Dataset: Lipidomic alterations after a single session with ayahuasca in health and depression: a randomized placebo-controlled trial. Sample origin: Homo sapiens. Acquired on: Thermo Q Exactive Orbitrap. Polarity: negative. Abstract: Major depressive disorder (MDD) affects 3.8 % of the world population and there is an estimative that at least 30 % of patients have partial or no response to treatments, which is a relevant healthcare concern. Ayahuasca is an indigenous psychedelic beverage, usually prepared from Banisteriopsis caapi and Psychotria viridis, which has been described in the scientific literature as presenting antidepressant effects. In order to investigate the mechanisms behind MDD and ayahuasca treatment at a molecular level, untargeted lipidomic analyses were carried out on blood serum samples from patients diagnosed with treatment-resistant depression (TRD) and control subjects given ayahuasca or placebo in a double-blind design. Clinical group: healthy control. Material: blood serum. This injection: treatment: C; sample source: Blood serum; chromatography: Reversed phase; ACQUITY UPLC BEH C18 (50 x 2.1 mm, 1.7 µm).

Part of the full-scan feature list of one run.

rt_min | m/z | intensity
1.80 | 294.8882 | 2.1e5
1.80 | 268.9014 | 1.9e5
1.80 | 295.9202 | 1.6e5
1.80 | 494.8279 | 9.0e4
1.81 | 172.9656 | 9.9e4
1.83 | 190.8946 | 1.5e5
1.83 | 274.8793 | 8.2e4
1.84 | 346.8786 | 2.6e5
1.84 | 336.8936 | 1.0e5
1.84 | 572.8051 | 1.0e5
1.84 | 357.9747 | 7.8e4
1.84 | 303.1450 | 7.6e4
1.84 | 257.1030 | 7.6e4
1.85 | 300.9120 | 1.2e5
1.86 | 116.0798 | 8.1e4
1.86 | 147.0133 | 7.9e4
1.86 | 243.9529 | 7.9e4
1.88 | 146.9708 | 1.6e5
1.89 | 174.0019 | 1.5e5
1.89 | 254.9065 | 1.2e5
1.89 | 393.1710 | 7.6e4
1.90 | 255.9601 | 2.6e5
1.90 | 556.8567 | 1.7e5
1.90 | 301.2173 | 1.6e5
1.90 | 396.8761 | 1.5e5
1.90 | 240.9454 | 1.4e5
1.90 | 397.9309 | 1.3e5
1.90 | 194.9884 | 9.1e4
1.90 | 225.1495 | 8.8e4
1.90 | 404.8971 | 8.7e4
1.90 | 638.8594 | 8.5e4
1.90 | 155.0325 | 8.4e4
1.90 | 112.0016 | 8.0e4
1.91 | 320.9968 | 4.4e5
1.91 | 200.9451 | 4.2e5
1.91 | 478.9338 | 4.0e5
1.91 | 522.9518 | 3.6e5
1.91 | 455.0135 | 3.4e5
1.91 | 463.0121 | 3.3e5
1.91 | 263.0125 | 3.2e5
1.91 | 500.9160 | 3.2e5
1.91 | 181.0094 | 3.1e5
1.91 | 362.9816 | 2.7e5
1.91 | 282.9481 | 2.6e5
1.91 | 427.0183 | 2.4e5
1.91 | 500.9699 | 2.2e5
1.91 | 467.3123 | 2.0e5
1.91 | 582.9188 | 1.9e5
1.91 | 280.9788 | 1.8e5
1.91 | 537.0163 | 1.7e5
1.91 | 578.8926 | 1.7e5
1.91 | 364.9511 | 1.5e5
1.91 | 522.8980 | 1.0e5
1.91 | 382.9150 | 9.5e4
1.91 | 440.8946 | 8.9e4
1.91 | 582.9728 | 8.8e4
1.91 | 374.9199 | 8.5e4
1.91 | 881.2130 | 8.4e4
1.91 | 426.9332 | 8.1e4
1.91 | 434.8861 | 7.9e4
1.91 | 578.8385 | 7.9e4
1.92 | 336.9096 | 4.8e5
1.92 | 127.9965 | 4.0e5
1.92 | 402.9999 | 3.5e5
1.92 | 633.0351 | 3.1e5
1.92 | 496.8899 | 2.3e5
1.92 | 194.9397 | 1.8e5
1.92 | 444.9847 | 1.6e5
1.92 | 485.0030 | 1.6e5
1.92 | 256.9579 | 1.5e5
1.92 | 604.9545 | 1.4e5
1.92 | 545.0150 | 1.2e5
1.92 | 198.9754 | 1.0e5
1.92 | 404.9512 | 9.2e4
1.92 | 176.9292 | 8.8e4
1.92 | 136.0166 | 7.9e4
1.92 | 168.0026 | 7.5e4
1.94 | 337.0579 | 3.4e5
1.94 | 125.8999 | 1.3e5
1.94 | 358.8914 | 1.2e5
1.94 | 474.9081 | 8.8e4
1.94 | 407.1865 | 8.5e4
1.94 | 122.0248 | 8.4e4
1.95 | 414.8869 | 4.2e5
1.95 | 141.0623 | 4.0e5
1.95 | 197.9631 | 3.9e5
1.95 | 144.0277 | 3.0e5
1.95 | 140.9735 | 2.5e5
1.95 | 146.9599 | 2.0e5
1.95 | 337.2360 | 1.2e5
1.95 | 300.0094 | 9.6e4
1.96 | 230.0280 | 2.0e5
1.96 | 231.1752 | 9.8e4
1.96 | 352.9287 | 8.5e4
1.96 | 172.9647 | 7.4e4
1.97 | 147.9629 | 2.3e5
1.97 | 172.9499 | 8.2e4
1.99 | 165.0556 | 7.6e4
2.00 | 234.1578 | 1.9e5
2.00 | 410.1621 | 9.2e4
